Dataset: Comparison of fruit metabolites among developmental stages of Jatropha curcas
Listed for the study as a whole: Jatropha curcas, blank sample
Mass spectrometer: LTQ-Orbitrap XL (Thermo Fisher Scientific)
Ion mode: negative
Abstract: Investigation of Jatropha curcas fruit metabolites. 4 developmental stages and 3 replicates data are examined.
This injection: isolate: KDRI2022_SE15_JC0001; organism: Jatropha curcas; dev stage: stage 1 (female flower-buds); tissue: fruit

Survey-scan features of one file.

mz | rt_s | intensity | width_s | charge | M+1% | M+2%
505.082 | 768 | 4.0e5 | 8 | 1 | 14 | -
474.081 | 770 | 1.2e6 | 10 | 1 | 16 | -
597.166 | 770 | 2.5e5 | 10 | 1 | 27 | -
290.087 | 770 | 1.9e5 | 10 | - | - | -
265.092 | 771 | 6.4e5 | 10 | 1 | 11 | -
173.009 | 771 | 2.0e5 | 15 | - | - | -
341.087 | 771 | 1.6e5 | 10 | - | - | -
381.129 | 773 | 2.8e5 | 9 | - | - | -
325.113 | 775 | 4.3e5 | 9 | - | - | -
1448.788 | 775 | 1.6e5 | 33 | 1 | 92 | -
129.019 | 775 | 1.4e5 | 34 | - | - | -
205.035 | 776 | 7.8e5 | 14 | 1 | 9 | -
297.118 | 776 | 4.7e5 | 7 | - | - | -
427.144 | 776 | 2.5e5 | 9 | - | - | -
330.166 | 776 | 2.1e5 | 9 | - | - | -
259.129 | 776 | 2.1e5 | 7 | - | - | -
125.024 | 776 | 1.8e5 | 14 | - | - | -
865.295 | 776 | 1.5e5 | 14 | - | - | -
659.393 | 780 | 5.3e5 | 87 | 1 | 39 | -
1145.684 | 780 | 4.7e5 | 84 | - | - | -
333.118 | 784 | 3.1e5 | 11 | - | - | -
327.035 | 784 | 2.1e5 | 25 | - | - | -
397.134 | 785 | 1.9e5 | 9 | - | - | -
249.097 | 785 | 1.7e5 | 14 | - | - | -
493.119 | 789 | 1.3e6 | 11 | 1 | 16 | -
576.155 | 789 | 1.1e6 | 9 | 1 | 24 | -
309.118 | 789 | 8.0e5 | 11 | - | - | -
329.087 | 789 | 3.6e5 | 9 | - | - | -
539.124 | 789 | 2.1e5 | 9 | - | - | -
191.092 | 789 | 2.0e5 | 16 | - | - | -
368.098 | 789 | 1.8e5 | 7 | - | - | -
375.093 | 789 | 1.7e5 | 7 | - | - | -
536.111 | 791 | 9.7e5 | 11 | 1 | 15 | -
627.176 | 791 | 2.6e5 | 7 | - | - | -
530.150 | 791 | 2.4e5 | 14 | - | - | -
421.134 | 791 | 1.8e5 | 9 | - | - | -
566.127 | 791 | 1.7e5 | 11 | - | - | -
323.098 | 791 | 1.6e5 | 10 | - | - | -
680.175 | 792 | 7.9e5 | 15 | 1 | 33 | -
367.043 | 792 | 6.3e5 | 10 | 1 | 17 | 29
377.072 | 792 | 5.3e5 | 10 | - | - | -
271.045 | 792 | 4.7e5 | 10 | - | - | -
350.087 | 792 | 4.6e5 | 12 | - | - | -
794.281 | 792 | 3.9e5 | 7 | - | - | -
551.035 | 792 | 3.4e5 | 12 | 1 | 27 | 80
498.185 | 792 | 2.3e5 | 7 | - | - | -
628.216 | 792 | 1.8e5 | 7 | - | - | -
175.025 | 792 | 1.7e5 | 12 | - | - | -
811.317 | 792 | 1.5e5 | 7 | - | - | -
663.140 | 794 | 7.3e5 | 10 | 1 | 23 | -
442.995 | 794 | 7.3e5 | 12 | 1 | 13 | -
429.160 | 794 | 3.9e5 | 9 | - | - | -
315.085 | 794 | 2.2e5 | 7 | - | - | -
204.087 | 794 | 1.8e5 | 8 | - | - | -
157.062 | 794 | 1.5e5 | 7 | - | - | -
954.194 | 796 | 1.8e5 | 7 | - | - | -
144.066 | 796 | 1.6e5 | 10 | - | - | -
412.026 | 799 | 6.2e5 | 15 | 1 | 17 | -
868.111 | 799 | 4.7e5 | 11 | 1 | 34 | -
660.650 | 799 | 3.0e5 | 13 | - | - | -
577.059 | 799 | 1.6e5 | 8 | 2 | 43 | -
371.098 | 799 | 1.5e5 | 11 | - | - | -
411.525 | 799 | 1.4e5 | 8 | - | - | -
293.124 | 801 | 1.6e5 | 8 | - | - | -
490.990 | 802 | 2.0e5 | 11 | - | - | -
536.037 | 804 | 9.5e5 | 13 | 1 | 20 | -
660.149 | 804 | 4.9e5 | 13 | 1 | 18 | -
528.935 | 804 | 3.9e5 | 13 | 1 | 13 | -
512.961 | 804 | 3.7e5 | 13 | - | - | -
293.087 | 804 | 3.3e5 | 10 | - | - | -
125.024 | 804 | 3.1e5 | 15 | - | - | -
795.329 | 804 | 2.8e5 | 13 | 2 | 73 | -
413.019 | 804 | 1.9e5 | 13 | - | - | -
246.486 | 804 | 1.8e5 | 15 | - | - | -
159.066 | 804 | 1.6e5 | 8 | - | - | -
170.017 | 804 | 1.5e5 | 15 | - | - | -
335.018 | 804 | 1.4e5 | 11 | - | - | -
232.082 | 805 | 4.7e5 | 10 | 1 | 12 | -
235.118 | 805 | 3.5e5 | 10 | - | - | -
145.050 | 805 | 2.8e5 | 11 | - | - | -
552.183 | 805 | 1.6e5 | 13 | 2 | 63 | -
564.068 | 805 | 1.5e5 | 13 | - | - | -
437.067 | 805 | 1.5e5 | 8 | - | - | -
429.160 | 807 | 5.7e5 | 8 | 1 | 16 | -
205.071 | 809 | 8.2e5 | 8 | 1 | 8 | -
175.061 | 809 | 1.8e5 | 12 | - | - | -
493.118 | 811 | 5.0e5 | 10 | 1 | 20 | -
325.113 | 811 | 4.6e5 | 9 | 1 | 11 | -
291.071 | 811 | 3.5e5 | 12 | - | - | -
640.180 | 811 | 1.8e5 | 10 | 1 | 30 | -
171.030 | 811 | 1.4e5 | 10 | - | - | -
457.155 | 812 | 6.8e5 | 9 | 1 | 16 | -
337.077 | 812 | 3.6e5 | 22 | 1 | 13 | -
279.108 | 812 | 3.6e5 | 9 | - | - | -
231.050 | 812 | 1.8e5 | 10 | - | - | -
660.176 | 814 | 2.9e5 | 9 | - | - | -
429.538 | 814 | 2.0e5 | 14 | 2 | 34 | -
641.113 | 814 | 1.7e5 | 10 | 1 | 33 | -
329.087 | 814 | 1.5e5 | 9 | - | - | -
648.133 | 816 | 2.2e5 | 9 | - | - | -
242.066 | 817 | 3.3e5 | 14 | - | - | -
344.098 | 817 | 3.1e5 | 14 | 1 | 21 | -
431.093 | 817 | 2.1e5 | 14 | 1 | 17 | -
667.197 | 817 | 2.0e5 | 9 | 1 | 38 | -
466.065 | 817 | 1.8e5 | 12 | - | - | -
1106.306 | 817 | 1.7e5 | 9 | 1 | 66 | -
611.171 | 817 | 1.7e5 | 9 | - | - | -
1198.422 | 817 | 1.6e5 | 12 | 1 | 51 | -
588.066 | 819 | 8.9e5 | 12 | 1 | 25 | 60
206.045 | 819 | 5.0e5 | 12 | - | - | -
548.160 | 819 | 2.2e5 | 12 | 1 | 21 | -
458.093 | 819 | 2.1e5 | 12 | 1 | 28 | -
162.056 | 819 | 1.4e5 | 12 | - | - | -
345.093 | 819 | 1.4e5 | 7 | - | - | -
414.103 | 821 | 8.2e5 | 10 | 1 | 19 | -
860.244 | 821 | 2.4e5 | 7 | - | - | -
537.144 | 822 | 9.0e5 | 9 | 1 | 21 | -
700.171 | 822 | 7.0e5 | 14 | 1 | 33 | 8
690.165 | 822 | 2.1e5 | 9 | - | - | -
511.155 | 822 | 1.7e5 | 9 | - | - | -
293.087 | 824 | 3.6e5 | 10 | 1 | 13 | -
276.018 | 824 | 2.0e5 | 14 | - | - | -
161.045 | 826 | 1.2e6 | 40 | - | - | -
142.051 | 826 | 7.9e5 | 12 | - | - | -
321.061 | 826 | 4.1e5 | 10 | 1 | 15 | -
438.930 | 826 | 3.9e5 | 66 | - | - | -
367.066 | 826 | 3.8e5 | 10 | - | - | -
384.078 | 826 | 3.2e5 | 81 | - | - | -
153.019 | 826 | 2.8e5 | 10 | - | - | -
569.073 | 826 | 2.0e5 | 86 | - | - | -
670.169 | 826 | 1.6e5 | 10 | 1 | 32 | -
680.175 | 828 | 1.0e6 | 10 | 1 | 32 | 8
609.123 | 828 | 9.3e5 | 10 | 1 | 31 | 6
367.043 | 828 | 8.3e5 | 10 | 1 | 11 | 30
271.045 | 828 | 6.2e5 | 10 | 1 | 10 | -
663.139 | 828 | 5.7e5 | 7 | 1 | 27 | -
551.035 | 828 | 4.7e5 | 10 | 1 | 22 | 51
504.995 | 828 | 4.5e5 | 12 | 1 | 12 | -
377.072 | 828 | 3.0e5 | 10 | - | - | -
535.129 | 828 | 2.7e5 | 9 | - | - | -
474.124 | 828 | 2.4e5 | 9 | - | - | -
394.062 | 828 | 2.3e5 | 10 | - | - | -
173.045 | 828 | 2.2e5 | 19 | - | - | -
251.994 | 828 | 2.0e5 | 12 | - | - | -
489.000 | 828 | 2.0e5 | 12 | - | - | -
653.134 | 828 | 1.5e5 | 9 | - | - | -
421.061 | 828 | 1.5e5 | 10 | - | - | -
203.056 | 828 | 1.5e5 | 10 | - | - | -
159.066 | 829 | 7.7e5 | 10 | 1 | 6 | -
401.108 | 829 | 4.6e5 | 10 | 1 | 18 | -
371.097 | 829 | 2.1e5 | 12 | - | - | -
825.192 | 829 | 1.9e5 | 7 | - | - | -
332.145 | 829 | 1.5e5 | 9 | - | - | -
539.124 | 831 | 5.7e5 | 7 | 1 | 23 | -
529.095 | 831 | 2.5e5 | 10 | - | - | -
347.098 | 831 | 2.4e5 | 9 | - | - | -
842.227 | 831 | 2.3e5 | 10 | 1 | 37 | -
865.295 | 831 | 1.7e5 | 61 | - | - | -
394.107 | 833 | 1.0e6 | 84 | 1 | 20 | 6
207.059 | 833 | 9.8e5 | 84 | 1 | 12 | -
697.210 | 833 | 9.6e5 | 33 | 1 | 34 | 10
568.070 | 833 | 8.5e5 | 86 | - | - | -
440.927 | 833 | 5.4e5 | 61 | 1 | 17 | 48
1179.430 | 833 | 2.2e5 | 48 | 1 | 41 | -
962.496 | 833 | 1.6e5 | 31 | - | - | -
570.067 | 835 | 5.3e5 | 87 | 1 | 27 | 23
495.100 | 835 | 2.9e5 | 12 | - | - | -
528.164 | 836 | 1.7e5 | 29 | 1 | 28 | -
1449.790 | 836 | 1.5e5 | 29 | 1 | 46 | -
453.124 | 838 | 7.8e5 | 11 | 1 | 19 | -
1146.687 | 838 | 3.4e5 | 86 | - | - | -
499.129 | 838 | 2.6e5 | 11 | 1 | 20 | -
489.100 | 838 | 1.6e5 | 7 | - | - | -
346.161 | 838 | 1.4e5 | 9 | - | - | -
875.324 | 840 | 7.5e5 | 87 | - | - | -
1011.302 | 840 | 3.3e5 | 7 | 1 | 48 | -
479.139 | 840 | 2.8e5 | 9 | 1 | 20 | -
304.112 | 840 | 2.0e5 | 33 | - | - | -
311.134 | 840 | 1.8e5 | 11 | - | - | -
748.062 | 842 | 3.0e5 | 9 | 1 | 25 | -
1009.286 | 842 | 1.4e5 | 9 | 1 | 52 | -
672.243 | 843 | 5.5e5 | 9 | 1 | 29 | -
359.111 | 843 | 3.9e5 | 9 | - | - | -
491.139 | 843 | 2.4e5 | 9 | - | - | -
566.121 | 843 | 2.1e5 | 9 | - | - | -
681.144 | 843 | 1.5e5 | 10 | 2 | 70 | -
295.093 | 843 | 1.5e5 | 9 | - | - | -
545.100 | 843 | 1.4e5 | 9 | 1 | 36 | -
543.103 | 845 | 2.5e5 | 9 | - | - | -
369.139 | 845 | 1.8e5 | 9 | - | - | -
567.191 | 845 | 1.4e5 | 9 | - | - | -
215.056 | 847 | 1.4e5 | 10 | - | - | -
243.050 | 848 | 1.1e6 | 10 | 1 | 8 | -
406.062 | 848 | 2.9e5 | 10 | 1 | 13 | -
797.197 | 848 | 2.4e5 | 8 | - | - | -
343.058 | 848 | 2.3e5 | 8 | - | - | -
433.061 | 848 | 2.3e5 | 10 | - | - | -
592.159 | 848 | 2.1e5 | 8 | - | - | -
441.033 | 848 | 1.9e5 | 10 | - | - | -
343.075 | 848 | 1.4e5 | 8 | - | - | -
